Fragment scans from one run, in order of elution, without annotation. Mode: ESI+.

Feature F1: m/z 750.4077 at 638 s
peak_mz = 135.007 ab = 4
peak_mz = 158.966 ab = 8
peak_mz = 174.954 ab = 3
peak_mz = 200.952 ab = 8
peak_mz = 216.921 ab = 8
peak_mz = 226.952 ab = 15
peak_mz = 270.976 ab = 8
peak_mz = 709.271 ab = 9
peak_mz = 709.377 ab = 100
peak_mz = 710.239 ab = 6
peak_mz = 710.386 ab = 55
peak_mz = 711.247 ab = 3
peak_mz = 711.379 ab = 61
peak_mz = 712.382 ab = 22

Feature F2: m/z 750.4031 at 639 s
peak_mz = 158.962 ab = 6
peak_mz = 200.937 ab = 3
peak_mz = 216.927 ab = 5
peak_mz = 226.950 ab = 11
peak_mz = 270.978 ab = 5
peak_mz = 693.355 ab = 4
peak_mz = 709.258 ab = 8
peak_mz = 709.382 ab = 100
peak_mz = 710.384 ab = 49
peak_mz = 711.377 ab = 40
peak_mz = 712.310 ab = 5
peak_mz = 712.388 ab = 14
peak_mz = 713.371 ab = 2
peak_mz = 750.405 ab = 5

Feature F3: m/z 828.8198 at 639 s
peak_mz = 158.965 ab = 14
peak_mz = 200.940 ab = 9
peak_mz = 216.923 ab = 41
peak_mz = 218.913 ab = 7
peak_mz = 226.900 ab = 7
peak_mz = 226.951 ab = 100
peak_mz = 270.974 ab = 10
peak_mz = 284.906 ab = 6
peak_mz = 294.934 ab = 10
peak_mz = 336.930 ab = 7
peak_mz = 352.889 ab = 13
peak_mz = 362.917 ab = 13
peak_mz = 420.875 ab = 15
peak_mz = 447.903 ab = 6

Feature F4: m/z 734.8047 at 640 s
peak_mz = 135.004 ab = 12
peak_mz = 158.946 ab = 8
peak_mz = 158.965 ab = 36
peak_mz = 200.952 ab = 33
peak_mz = 216.918 ab = 10
peak_mz = 226.951 ab = 100
peak_mz = 227.967 ab = 8
peak_mz = 243.941 ab = 7
peak_mz = 256.966 ab = 6
peak_mz = 270.976 ab = 18
peak_mz = 294.940 ab = 13
peak_mz = 362.926 ab = 11
peak_mz = 430.921 ab = 7
peak_mz = 625.722 ab = 6

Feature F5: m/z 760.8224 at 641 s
peak_mz = 158.946 ab = 12
peak_mz = 158.965 ab = 27
peak_mz = 184.073 ab = 29
peak_mz = 200.955 ab = 26
peak_mz = 216.925 ab = 63
peak_mz = 218.913 ab = 16
peak_mz = 226.954 ab = 100
peak_mz = 294.934 ab = 9
peak_mz = 336.926 ab = 8
peak_mz = 352.904 ab = 13
peak_mz = 354.896 ab = 6
peak_mz = 408.945 ab = 6
peak_mz = 420.875 ab = 15
peak_mz = 422.906 ab = 7

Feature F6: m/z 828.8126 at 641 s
peak_mz = 135.003 ab = 12
peak_mz = 158.965 ab = 29
peak_mz = 200.954 ab = 15
peak_mz = 216.925 ab = 49
peak_mz = 218.917 ab = 10
peak_mz = 226.949 ab = 100
peak_mz = 270.984 ab = 9
peak_mz = 294.931 ab = 11
peak_mz = 352.892 ab = 17
peak_mz = 354.889 ab = 12
peak_mz = 362.921 ab = 9
peak_mz = 420.883 ab = 14
peak_mz = 430.916 ab = 8
peak_mz = 556.858 ab = 8

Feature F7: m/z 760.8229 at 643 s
peak_mz = 135.004 ab = 10
peak_mz = 158.968 ab = 25
peak_mz = 184.069 ab = 10
peak_mz = 200.957 ab = 13
peak_mz = 216.867 ab = 6
peak_mz = 216.921 ab = 54
peak_mz = 218.925 ab = 13
peak_mz = 226.950 ab = 100
peak_mz = 227.956 ab = 6
peak_mz = 270.985 ab = 6
peak_mz = 294.937 ab = 14
peak_mz = 352.895 ab = 15
peak_mz = 362.912 ab = 7
peak_mz = 420.884 ab = 7

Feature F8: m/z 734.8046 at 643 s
peak_mz = 158.964 ab = 15
peak_mz = 184.076 ab = 9
peak_mz = 200.954 ab = 14
peak_mz = 226.950 ab = 100
peak_mz = 244.988 ab = 5
peak_mz = 256.963 ab = 6
peak_mz = 258.911 ab = 3
peak_mz = 270.984 ab = 5
peak_mz = 294.935 ab = 5
peak_mz = 296.993 ab = 4
peak_mz = 324.904 ab = 4
peak_mz = 362.926 ab = 9
peak_mz = 430.907 ab = 6
peak_mz = 731.615 ab = 4

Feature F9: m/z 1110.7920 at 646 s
peak_mz = 158.960 ab = 16
peak_mz = 226.951 ab = 100
peak_mz = 270.981 ab = 9
peak_mz = 294.940 ab = 24
peak_mz = 362.918 ab = 53
peak_mz = 430.913 ab = 69
peak_mz = 498.846 ab = 7
peak_mz = 498.901 ab = 25
peak_mz = 499.897 ab = 6
peak_mz = 566.887 ab = 25
peak_mz = 634.866 ab = 25
peak_mz = 702.831 ab = 9
peak_mz = 702.876 ab = 13
peak_mz = 770.857 ab = 8

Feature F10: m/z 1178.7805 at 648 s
peak_mz = 158.963 ab = 37
peak_mz = 226.952 ab = 100
peak_mz = 294.933 ab = 15
peak_mz = 362.895 ab = 16
peak_mz = 362.928 ab = 49
peak_mz = 430.911 ab = 39
peak_mz = 431.858 ab = 12
peak_mz = 498.904 ab = 27
peak_mz = 566.798 ab = 11
peak_mz = 566.888 ab = 29
peak_mz = 634.880 ab = 18
peak_mz = 702.856 ab = 22
peak_mz = 770.815 ab = 11
peak_mz = 770.862 ab = 17

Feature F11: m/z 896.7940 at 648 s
peak_mz = 158.963 ab = 26
peak_mz = 162.046 ab = 9
peak_mz = 200.950 ab = 18
peak_mz = 216.919 ab = 32
peak_mz = 218.916 ab = 10
peak_mz = 226.951 ab = 100
peak_mz = 243.943 ab = 11
peak_mz = 270.972 ab = 17
peak_mz = 352.889 ab = 16
peak_mz = 362.924 ab = 25
peak_mz = 420.886 ab = 29
peak_mz = 422.888 ab = 10
peak_mz = 430.909 ab = 24
peak_mz = 498.893 ab = 9

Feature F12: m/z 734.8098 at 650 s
peak_mz = 135.003 ab = 14
peak_mz = 158.965 ab = 30
peak_mz = 184.070 ab = 7
peak_mz = 200.958 ab = 16
peak_mz = 216.914 ab = 8
peak_mz = 226.949 ab = 100
peak_mz = 244.981 ab = 5
peak_mz = 260.953 ab = 6
peak_mz = 270.981 ab = 5
peak_mz = 294.937 ab = 9
peak_mz = 336.926 ab = 5
peak_mz = 362.931 ab = 8
peak_mz = 393.069 ab = 5
peak_mz = 498.903 ab = 7

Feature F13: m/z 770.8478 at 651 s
peak_mz = 158.966 ab = 13
peak_mz = 226.952 ab = 100
peak_mz = 227.956 ab = 4
peak_mz = 294.936 ab = 8
peak_mz = 362.926 ab = 17
peak_mz = 430.910 ab = 8
peak_mz = 498.916 ab = 3

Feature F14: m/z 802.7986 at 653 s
peak_mz = 158.962 ab = 16
peak_mz = 200.955 ab = 15
peak_mz = 216.918 ab = 4
peak_mz = 226.902 ab = 5
peak_mz = 226.951 ab = 100
peak_mz = 227.955 ab = 5
peak_mz = 262.939 ab = 3
peak_mz = 270.965 ab = 4
peak_mz = 270.995 ab = 4
peak_mz = 294.947 ab = 8
peak_mz = 326.989 ab = 4
peak_mz = 362.924 ab = 15
peak_mz = 430.884 ab = 7
peak_mz = 430.912 ab = 7

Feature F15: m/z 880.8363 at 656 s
peak_mz = 135.007 ab = 13
peak_mz = 158.967 ab = 11
peak_mz = 200.955 ab = 31
peak_mz = 226.953 ab = 100
peak_mz = 269.984 ab = 15
peak_mz = 270.978 ab = 47
peak_mz = 294.937 ab = 12
peak_mz = 336.883 ab = 13
peak_mz = 336.919 ab = 35
peak_mz = 362.926 ab = 24
peak_mz = 404.912 ab = 14
peak_mz = 406.959 ab = 11
peak_mz = 430.903 ab = 14
peak_mz = 474.941 ab = 15

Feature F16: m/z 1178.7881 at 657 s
peak_mz = 158.966 ab = 16
peak_mz = 200.945 ab = 8
peak_mz = 226.951 ab = 94
peak_mz = 294.941 ab = 20
peak_mz = 362.921 ab = 54
peak_mz = 430.912 ab = 100
peak_mz = 431.938 ab = 8
peak_mz = 498.902 ab = 56
peak_mz = 566.876 ab = 28
peak_mz = 634.865 ab = 21
peak_mz = 702.827 ab = 13
peak_mz = 770.807 ab = 10
peak_mz = 770.864 ab = 13
peak_mz = 838.825 ab = 9

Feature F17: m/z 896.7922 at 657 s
peak_mz = 158.965 ab = 11
peak_mz = 200.953 ab = 13
peak_mz = 216.927 ab = 24
peak_mz = 226.912 ab = 12
peak_mz = 226.954 ab = 100
peak_mz = 270.982 ab = 20
peak_mz = 319.225 ab = 9
peak_mz = 352.897 ab = 18
peak_mz = 362.927 ab = 15
peak_mz = 404.905 ab = 9
peak_mz = 420.881 ab = 22
peak_mz = 430.906 ab = 11
peak_mz = 490.855 ab = 7
peak_mz = 556.849 ab = 10

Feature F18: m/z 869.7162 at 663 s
peak_mz = 135.006 ab = 5
peak_mz = 158.965 ab = 15
peak_mz = 200.950 ab = 9
peak_mz = 226.953 ab = 100
peak_mz = 243.941 ab = 7
peak_mz = 268.957 ab = 4
peak_mz = 270.981 ab = 6
peak_mz = 294.933 ab = 13
peak_mz = 319.226 ab = 5
peak_mz = 362.924 ab = 16
peak_mz = 430.887 ab = 6
peak_mz = 498.897 ab = 5
peak_mz = 530.852 ab = 4
peak_mz = 566.876 ab = 6

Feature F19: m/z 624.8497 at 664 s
peak_mz = 135.008 ab = 6
peak_mz = 158.968 ab = 16
peak_mz = 200.894 ab = 6
peak_mz = 200.954 ab = 24
peak_mz = 216.921 ab = 26
peak_mz = 226.948 ab = 42
peak_mz = 329.963 ab = 6
peak_mz = 340.250 ab = 7
peak_mz = 340.314 ab = 6
peak_mz = 477.997 ab = 7
peak_mz = 540.007 ab = 23
peak_mz = 621.891 ab = 10
peak_mz = 622.017 ab = 100
peak_mz = 623.030 ab = 36

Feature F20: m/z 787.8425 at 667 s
peak_mz = 158.960 ab = 9
peak_mz = 175.028 ab = 9
peak_mz = 176.069 ab = 12
peak_mz = 184.050 ab = 7
peak_mz = 200.953 ab = 14
peak_mz = 226.953 ab = 100
peak_mz = 227.944 ab = 7
peak_mz = 243.941 ab = 17
peak_mz = 244.980 ab = 7
peak_mz = 270.982 ab = 9
peak_mz = 312.037 ab = 7
peak_mz = 362.908 ab = 12
peak_mz = 379.902 ab = 14
peak_mz = 447.916 ab = 8

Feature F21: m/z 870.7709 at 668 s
peak_mz = 200.953 ab = 7
peak_mz = 216.926 ab = 6
peak_mz = 226.953 ab = 100
peak_mz = 227.953 ab = 8
peak_mz = 243.925 ab = 6
peak_mz = 255.965 ab = 5
peak_mz = 268.963 ab = 6
peak_mz = 270.969 ab = 7
peak_mz = 294.927 ab = 6
peak_mz = 319.222 ab = 10
peak_mz = 329.227 ab = 6
peak_mz = 362.929 ab = 21
peak_mz = 392.888 ab = 6
peak_mz = 430.907 ab = 15

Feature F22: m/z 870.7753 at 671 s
peak_mz = 135.009 ab = 12
peak_mz = 158.961 ab = 12
peak_mz = 200.952 ab = 12
peak_mz = 226.950 ab = 100
peak_mz = 256.976 ab = 5
peak_mz = 270.007 ab = 5
peak_mz = 270.981 ab = 8
peak_mz = 294.941 ab = 9
peak_mz = 319.224 ab = 9
peak_mz = 326.917 ab = 6
peak_mz = 336.920 ab = 8
peak_mz = 362.926 ab = 22
peak_mz = 430.908 ab = 19
peak_mz = 465.222 ab = 6

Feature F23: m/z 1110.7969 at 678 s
peak_mz = 158.966 ab = 12
peak_mz = 226.953 ab = 100
peak_mz = 294.943 ab = 10
peak_mz = 362.866 ab = 8
peak_mz = 362.926 ab = 55
peak_mz = 430.912 ab = 87
peak_mz = 431.918 ab = 10
peak_mz = 498.904 ab = 47
peak_mz = 566.889 ab = 32
peak_mz = 567.902 ab = 8
peak_mz = 634.860 ab = 17
peak_mz = 702.852 ab = 26
peak_mz = 770.834 ab = 10
peak_mz = 838.850 ab = 10

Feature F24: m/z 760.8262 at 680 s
peak_mz = 135.006 ab = 7
peak_mz = 158.967 ab = 28
peak_mz = 184.077 ab = 23
peak_mz = 200.950 ab = 18
peak_mz = 216.928 ab = 19
peak_mz = 218.929 ab = 7
peak_mz = 226.952 ab = 100
peak_mz = 282.958 ab = 6
peak_mz = 294.936 ab = 11
peak_mz = 298.030 ab = 6
peak_mz = 352.889 ab = 12
peak_mz = 354.894 ab = 9
peak_mz = 420.884 ab = 9
peak_mz = 630.942 ab = 6

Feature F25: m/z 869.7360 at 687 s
peak_mz = 158.965 ab = 11
peak_mz = 200.959 ab = 11
peak_mz = 226.952 ab = 100
peak_mz = 256.941 ab = 7
peak_mz = 270.982 ab = 12
peak_mz = 294.936 ab = 10
peak_mz = 319.224 ab = 12
peak_mz = 324.897 ab = 7
peak_mz = 336.932 ab = 8
peak_mz = 362.925 ab = 16
peak_mz = 430.905 ab = 22
peak_mz = 498.867 ab = 12
peak_mz = 613.480 ab = 12
peak_mz = 614.479 ab = 7

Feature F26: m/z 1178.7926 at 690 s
peak_mz = 158.967 ab = 15
peak_mz = 226.953 ab = 100
peak_mz = 294.939 ab = 16
peak_mz = 362.923 ab = 62
peak_mz = 430.912 ab = 71
peak_mz = 498.815 ab = 8
peak_mz = 498.904 ab = 26
peak_mz = 566.885 ab = 35
peak_mz = 634.879 ab = 39
peak_mz = 702.825 ab = 19
peak_mz = 702.864 ab = 19
peak_mz = 770.823 ab = 17
peak_mz = 838.730 ab = 7
peak_mz = 906.848 ab = 9

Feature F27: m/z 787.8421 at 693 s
peak_mz = 135.006 ab = 6
peak_mz = 158.962 ab = 13
peak_mz = 184.068 ab = 11
peak_mz = 200.954 ab = 9
peak_mz = 226.952 ab = 100
peak_mz = 243.938 ab = 7
peak_mz = 244.929 ab = 6
peak_mz = 244.978 ab = 9
peak_mz = 270.975 ab = 8
peak_mz = 294.933 ab = 10
peak_mz = 310.994 ab = 6
peak_mz = 312.039 ab = 8
peak_mz = 362.920 ab = 10
peak_mz = 430.912 ab = 10

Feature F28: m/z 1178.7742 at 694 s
peak_mz = 158.965 ab = 14
peak_mz = 226.952 ab = 100
peak_mz = 294.939 ab = 12
peak_mz = 362.925 ab = 46
peak_mz = 430.867 ab = 18
peak_mz = 430.911 ab = 86
peak_mz = 498.902 ab = 42
peak_mz = 566.878 ab = 51
peak_mz = 634.841 ab = 23
peak_mz = 634.880 ab = 47
peak_mz = 702.825 ab = 14
peak_mz = 702.877 ab = 26
peak_mz = 770.827 ab = 13
peak_mz = 770.870 ab = 16

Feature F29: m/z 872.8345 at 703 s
peak_mz = 158.963 ab = 21
peak_mz = 226.951 ab = 100
peak_mz = 268.962 ab = 5
peak_mz = 270.974 ab = 11
peak_mz = 294.932 ab = 19
peak_mz = 362.924 ab = 40
peak_mz = 364.928 ab = 9
peak_mz = 430.917 ab = 24
peak_mz = 498.905 ab = 16
peak_mz = 566.875 ab = 5
peak_mz = 678.890 ab = 5
peak_mz = 869.708 ab = 9
peak_mz = 870.694 ab = 9
peak_mz = 870.735 ab = 9

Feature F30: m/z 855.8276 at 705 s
peak_mz = 134.999 ab = 12
peak_mz = 158.966 ab = 18
peak_mz = 176.069 ab = 12
peak_mz = 226.952 ab = 100
peak_mz = 243.942 ab = 22
peak_mz = 270.975 ab = 9
peak_mz = 311.933 ab = 15
peak_mz = 312.039 ab = 16
peak_mz = 315.001 ab = 12
peak_mz = 348.984 ab = 12
peak_mz = 362.926 ab = 24
peak_mz = 379.913 ab = 15
peak_mz = 447.891 ab = 10
peak_mz = 447.922 ab = 13

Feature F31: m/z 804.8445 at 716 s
peak_mz = 158.967 ab = 12
peak_mz = 226.884 ab = 5
peak_mz = 226.951 ab = 100
peak_mz = 227.966 ab = 8
peak_mz = 294.927 ab = 7
peak_mz = 327.003 ab = 4
peak_mz = 362.921 ab = 25
peak_mz = 363.920 ab = 6
peak_mz = 364.936 ab = 4
peak_mz = 430.879 ab = 14
peak_mz = 430.916 ab = 25
peak_mz = 465.214 ab = 6
peak_mz = 498.902 ab = 9
peak_mz = 634.859 ab = 4

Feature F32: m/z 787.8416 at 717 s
peak_mz = 158.967 ab = 21
peak_mz = 174.943 ab = 6
peak_mz = 226.950 ab = 100
peak_mz = 243.940 ab = 26
peak_mz = 244.989 ab = 6
peak_mz = 294.927 ab = 8
peak_mz = 310.957 ab = 6
peak_mz = 311.009 ab = 10
peak_mz = 311.928 ab = 10
peak_mz = 312.033 ab = 12
peak_mz = 362.923 ab = 11
peak_mz = 379.915 ab = 7
peak_mz = 447.907 ab = 10
peak_mz = 601.516 ab = 6

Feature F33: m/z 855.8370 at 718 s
peak_mz = 135.005 ab = 8
peak_mz = 158.965 ab = 17
peak_mz = 226.909 ab = 9
peak_mz = 226.950 ab = 100
peak_mz = 243.945 ab = 27
peak_mz = 270.980 ab = 12
peak_mz = 294.930 ab = 10
peak_mz = 311.009 ab = 10
peak_mz = 312.030 ab = 12
peak_mz = 362.927 ab = 22
peak_mz = 363.937 ab = 8
peak_mz = 379.884 ab = 8
peak_mz = 430.900 ab = 13
peak_mz = 498.901 ab = 9

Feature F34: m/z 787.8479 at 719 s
peak_mz = 158.964 ab = 20
peak_mz = 175.036 ab = 7
peak_mz = 175.956 ab = 5
peak_mz = 176.067 ab = 11
peak_mz = 200.960 ab = 5
peak_mz = 226.952 ab = 100
peak_mz = 243.938 ab = 27
peak_mz = 294.932 ab = 7
peak_mz = 312.977 ab = 6
peak_mz = 362.927 ab = 10
peak_mz = 380.958 ab = 5
peak_mz = 430.919 ab = 9
peak_mz = 431.909 ab = 6
peak_mz = 447.905 ab = 7

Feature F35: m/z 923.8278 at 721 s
peak_mz = 158.967 ab = 22
peak_mz = 200.955 ab = 10
peak_mz = 226.861 ab = 7
peak_mz = 226.952 ab = 100
peak_mz = 243.938 ab = 17
peak_mz = 270.978 ab = 7
peak_mz = 294.938 ab = 12
peak_mz = 312.039 ab = 12
peak_mz = 362.921 ab = 25
peak_mz = 379.912 ab = 21
peak_mz = 404.922 ab = 9
peak_mz = 430.912 ab = 19
peak_mz = 447.905 ab = 13
peak_mz = 498.906 ab = 9

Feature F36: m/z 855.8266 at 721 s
peak_mz = 158.967 ab = 20
peak_mz = 175.033 ab = 11
peak_mz = 200.945 ab = 9
peak_mz = 226.951 ab = 100
peak_mz = 243.947 ab = 32
peak_mz = 244.976 ab = 16
peak_mz = 294.942 ab = 18
peak_mz = 312.032 ab = 14
peak_mz = 362.912 ab = 20
peak_mz = 378.922 ab = 8
peak_mz = 379.909 ab = 15
peak_mz = 380.967 ab = 8
peak_mz = 430.914 ab = 16
peak_mz = 447.900 ab = 20

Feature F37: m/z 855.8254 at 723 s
peak_mz = 135.011 ab = 10
peak_mz = 158.962 ab = 14
peak_mz = 226.952 ab = 100
peak_mz = 243.942 ab = 28
peak_mz = 270.973 ab = 7
peak_mz = 294.938 ab = 17
peak_mz = 311.006 ab = 7
peak_mz = 311.924 ab = 9
peak_mz = 312.027 ab = 7
peak_mz = 362.925 ab = 23
peak_mz = 379.918 ab = 21
peak_mz = 430.909 ab = 10
peak_mz = 447.911 ab = 33
peak_mz = 448.939 ab = 7

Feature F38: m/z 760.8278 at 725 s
peak_mz = 158.966 ab = 16
peak_mz = 184.074 ab = 24
peak_mz = 200.926 ab = 7
peak_mz = 200.954 ab = 17
peak_mz = 216.923 ab = 33
peak_mz = 218.915 ab = 10
peak_mz = 226.950 ab = 100
peak_mz = 227.959 ab = 7
peak_mz = 270.968 ab = 9
peak_mz = 294.943 ab = 8
peak_mz = 336.917 ab = 9
peak_mz = 352.853 ab = 7
peak_mz = 362.926 ab = 7
peak_mz = 420.844 ab = 8

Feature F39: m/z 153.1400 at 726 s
peak_mz = 96.072 ab = 6
peak_mz = 96.086 ab = 14
peak_mz = 99.078 ab = 3
peak_mz = 111.078 ab = 3
peak_mz = 125.106 ab = 10
peak_mz = 153.140 ab = 100

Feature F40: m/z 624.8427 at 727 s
peak_mz = 135.003 ab = 6
peak_mz = 158.966 ab = 17
peak_mz = 200.947 ab = 25
peak_mz = 216.925 ab = 28
peak_mz = 218.922 ab = 7
peak_mz = 226.952 ab = 29
peak_mz = 352.902 ab = 5
peak_mz = 393.960 ab = 8
peak_mz = 475.992 ab = 9
peak_mz = 477.990 ab = 7
peak_mz = 540.002 ab = 22
peak_mz = 558.017 ab = 9
peak_mz = 622.033 ab = 100
peak_mz = 623.030 ab = 24

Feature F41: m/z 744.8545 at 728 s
peak_mz = 158.967 ab = 13
peak_mz = 200.952 ab = 100
peak_mz = 216.914 ab = 12
peak_mz = 226.952 ab = 44
peak_mz = 243.934 ab = 9
peak_mz = 270.979 ab = 34
peak_mz = 336.889 ab = 15
peak_mz = 336.924 ab = 62
peak_mz = 362.895 ab = 8
peak_mz = 362.941 ab = 8
peak_mz = 404.905 ab = 26
peak_mz = 437.890 ab = 8
peak_mz = 472.903 ab = 8
peak_mz = 540.898 ab = 9

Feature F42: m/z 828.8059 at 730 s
peak_mz = 158.967 ab = 29
peak_mz = 200.954 ab = 44
peak_mz = 216.922 ab = 43
peak_mz = 218.925 ab = 10
peak_mz = 226.952 ab = 100
peak_mz = 227.957 ab = 8
peak_mz = 228.962 ab = 9
peak_mz = 243.937 ab = 10
peak_mz = 294.934 ab = 16
peak_mz = 336.917 ab = 9
peak_mz = 352.898 ab = 15
peak_mz = 420.880 ab = 13
peak_mz = 556.855 ab = 8
peak_mz = 558.881 ab = 8

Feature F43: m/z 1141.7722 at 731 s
peak_mz = 158.963 ab = 33
peak_mz = 200.952 ab = 12
peak_mz = 226.954 ab = 100
peak_mz = 362.927 ab = 16
peak_mz = 430.912 ab = 21
peak_mz = 462.868 ab = 9
peak_mz = 850.442 ab = 10
peak_mz = 850.676 ab = 100
peak_mz = 851.588 ab = 14
peak_mz = 851.679 ab = 63
peak_mz = 852.640 ab = 10
peak_mz = 852.688 ab = 18
peak_mz = 1098.819 ab = 10
peak_mz = 1141.785 ab = 77

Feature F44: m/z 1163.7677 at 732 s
peak_mz = 132.990 ab = 10
peak_mz = 158.967 ab = 14
peak_mz = 226.063 ab = 5
peak_mz = 226.951 ab = 36
peak_mz = 294.946 ab = 7
peak_mz = 336.064 ab = 100
peak_mz = 337.045 ab = 7
peak_mz = 337.069 ab = 9
peak_mz = 362.930 ab = 5
peak_mz = 430.919 ab = 6
peak_mz = 498.900 ab = 5
peak_mz = 556.861 ab = 7
peak_mz = 1145.735 ab = 6
peak_mz = 1163.770 ab = 17

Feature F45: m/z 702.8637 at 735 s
peak_mz = 158.965 ab = 19
peak_mz = 226.952 ab = 100
peak_mz = 227.954 ab = 3
peak_mz = 294.939 ab = 4
peak_mz = 362.925 ab = 10
peak_mz = 430.912 ab = 5

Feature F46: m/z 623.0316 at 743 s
peak_mz = 204.973 ab = 7
peak_mz = 289.941 ab = 14
peak_mz = 331.954 ab = 13
peak_mz = 351.957 ab = 9
peak_mz = 393.969 ab = 25
peak_mz = 395.961 ab = 8
peak_mz = 413.980 ab = 16
peak_mz = 415.972 ab = 13
peak_mz = 455.986 ab = 19
peak_mz = 475.993 ab = 18
peak_mz = 477.984 ab = 32
peak_mz = 540.007 ab = 76
peak_mz = 558.015 ab = 32
peak_mz = 623.036 ab = 100

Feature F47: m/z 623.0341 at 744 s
peak_mz = 287.947 ab = 9
peak_mz = 329.962 ab = 11
peak_mz = 331.944 ab = 11
peak_mz = 393.973 ab = 24
peak_mz = 413.979 ab = 10
peak_mz = 415.954 ab = 18
peak_mz = 455.988 ab = 22
peak_mz = 457.982 ab = 12
peak_mz = 475.991 ab = 21
peak_mz = 477.990 ab = 47
peak_mz = 540.006 ab = 99
peak_mz = 541.016 ab = 14
peak_mz = 558.018 ab = 31
peak_mz = 623.032 ab = 100

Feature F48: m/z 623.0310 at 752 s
peak_mz = 269.938 ab = 6
peak_mz = 331.952 ab = 10
peak_mz = 351.957 ab = 9
peak_mz = 393.971 ab = 21
peak_mz = 413.984 ab = 13
peak_mz = 415.973 ab = 13
peak_mz = 455.986 ab = 17
peak_mz = 457.980 ab = 7
peak_mz = 475.994 ab = 21
peak_mz = 477.991 ab = 37
peak_mz = 540.006 ab = 83
peak_mz = 541.011 ab = 13
peak_mz = 558.012 ab = 37
peak_mz = 623.033 ab = 100

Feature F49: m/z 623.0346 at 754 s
peak_mz = 289.943 ab = 8
peak_mz = 331.951 ab = 15
peak_mz = 351.959 ab = 16
peak_mz = 393.971 ab = 26
peak_mz = 413.977 ab = 18
peak_mz = 415.970 ab = 12
peak_mz = 455.989 ab = 22
peak_mz = 457.983 ab = 8
peak_mz = 475.994 ab = 27
peak_mz = 477.986 ab = 38
peak_mz = 540.007 ab = 100
peak_mz = 541.009 ab = 12
peak_mz = 558.017 ab = 34
peak_mz = 623.032 ab = 96

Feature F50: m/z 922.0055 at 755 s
peak_mz = 158.988 ab = 86
peak_mz = 222.012 ab = 88
peak_mz = 301.137 ab = 90
peak_mz = 575.766 ab = 84
peak_mz = 622.045 ab = 94
peak_mz = 754.181 ab = 83
peak_mz = 789.993 ab = 100

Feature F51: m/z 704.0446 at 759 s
peak_mz = 194.924 ab = 6
peak_mz = 622.001 ab = 6
peak_mz = 622.038 ab = 9
peak_mz = 643.894 ab = 11
peak_mz = 644.010 ab = 100
peak_mz = 644.925 ab = 7
peak_mz = 644.975 ab = 8
peak_mz = 645.014 ab = 12

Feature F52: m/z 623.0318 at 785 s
peak_mz = 289.943 ab = 6
peak_mz = 331.949 ab = 12
peak_mz = 351.961 ab = 10
peak_mz = 373.961 ab = 6
peak_mz = 393.971 ab = 26
peak_mz = 413.978 ab = 12
peak_mz = 415.971 ab = 13
peak_mz = 455.987 ab = 18
peak_mz = 475.992 ab = 23
peak_mz = 477.990 ab = 34
peak_mz = 540.008 ab = 100
peak_mz = 541.008 ab = 11
peak_mz = 558.018 ab = 34
peak_mz = 623.032 ab = 86

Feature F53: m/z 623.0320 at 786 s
peak_mz = 289.942 ab = 6
peak_mz = 331.950 ab = 10
peak_mz = 351.957 ab = 10
peak_mz = 393.971 ab = 20
peak_mz = 413.976 ab = 16
peak_mz = 415.972 ab = 15
peak_mz = 455.986 ab = 21
peak_mz = 457.980 ab = 6
peak_mz = 475.989 ab = 21
peak_mz = 477.989 ab = 43
peak_mz = 540.005 ab = 100
peak_mz = 541.007 ab = 14
peak_mz = 558.016 ab = 33
peak_mz = 623.033 ab = 99

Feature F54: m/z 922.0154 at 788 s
peak_mz = 301.144 ab = 8
peak_mz = 598.841 ab = 3
peak_mz = 677.969 ab = 3
peak_mz = 789.995 ab = 5
peak_mz = 791.002 ab = 3
peak_mz = 922.015 ab = 100

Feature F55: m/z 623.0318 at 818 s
peak_mz = 289.943 ab = 8
peak_mz = 331.953 ab = 13
peak_mz = 351.958 ab = 10
peak_mz = 393.969 ab = 24
peak_mz = 413.975 ab = 17
peak_mz = 415.971 ab = 16
peak_mz = 455.986 ab = 22
peak_mz = 457.979 ab = 7
peak_mz = 475.993 ab = 22
peak_mz = 477.988 ab = 42
peak_mz = 540.005 ab = 100
peak_mz = 541.008 ab = 11
peak_mz = 558.013 ab = 31
peak_mz = 623.031 ab = 85

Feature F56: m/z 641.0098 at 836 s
peak_mz = 206.947 ab = 22
peak_mz = 322.904 ab = 20
peak_mz = 369.963 ab = 24
peak_mz = 393.966 ab = 26
peak_mz = 557.998 ab = 19
peak_mz = 602.022 ab = 100
peak_mz = 603.048 ab = 25
peak_mz = 622.028 ab = 22

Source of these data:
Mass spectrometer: maXis
Run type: blank
Method: positive mode LC-MS/MS, maXis
Study: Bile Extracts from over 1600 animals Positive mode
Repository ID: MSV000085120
